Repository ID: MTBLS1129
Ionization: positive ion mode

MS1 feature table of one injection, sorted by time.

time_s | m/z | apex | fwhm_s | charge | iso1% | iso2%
247 | 651.179 | 3.5e4 | 1 | - | - | -
247 | 666.211 | 3.5e4 | 2 | - | - | -
247 | 651.378 | 3.4e4 | 2 | - | - | -
247 | 658.383 | 3.4e4 | 2 | - | - | -
247 | 552.819 | 2.8e4 | 2 | - | - | -
247 | 659.182 | 2.8e4 | 1 | - | - | -
247 | 654.179 | 2.7e4 | 1 | - | - | -
247 | 561.353 | 5.9e4 | 2 | 3 | 73 | -
247 | 661.213 | 5.8e4 | 1 | - | - | -
247 | 561.183 | 5.3e4 | 2 | 2 | 82 | -
247 | 552.164 | 5.1e4 | 2 | - | - | -
247 | 667.593 | 5.0e4 | 2 | - | - | -
247 | 671.009 | 5.0e4 | 2 | - | - | -
247 | 828.744 | 4.7e4 | 2 | - | - | -
247 | 828.005 | 4.7e4 | 2 | 1 | 79 | -
247 | 667.789 | 4.5e4 | 2 | - | - | -
247 | 565.513 | 4.1e4 | 2 | - | - | -
247 | 670.794 | 3.7e4 | 2 | - | - | -
247 | 547.162 | 3.4e4 | 3 | - | - | -
247 | 561.824 | 3.1e4 | 2 | - | - | -
247 | 556.323 | 2.9e4 | 2 | - | - | -
247 | 560.322 | 2.9e4 | 2 | - | - | -
247 | 662.986 | 2.7e4 | 1 | - | - | -
247 | 670.591 | 2.5e4 | 1 | - | - | -
247 | 671.392 | 2.5e4 | 1 | - | - | -
247 | 662.585 | 2.3e4 | 1 | - | - | -
247 | 554.526 | 2.2e4 | 1 | - | - | -
247 | 676.398 | 6.2e4 | 2 | 1 | 64 | -
247 | 837.018 | 5.6e4 | 2 | - | - | -
247 | 670.020 | 5.4e4 | 2 | - | - | -
247 | 566.508 | 5.3e4 | 2 | - | - | -
247 | 563.010 | 4.7e4 | 2 | - | - | -
247 | 675.814 | 4.6e4 | 2 | - | - | -
247 | 667.389 | 4.6e4 | 2 | 1 | 42 | 47
247 | 850.016 | 4.1e4 | 2 | - | - | -
247 | 676.596 | 4.1e4 | 2 | - | - | -
247 | 839.751 | 3.9e4 | 2 | - | - | -
247 | 680.000 | 3.9e4 | 2 | - | - | -
247 | 562.823 | 3.9e4 | 2 | 2 | 61 | -
247 | 679.415 | 3.5e4 | 7 | - | - | -
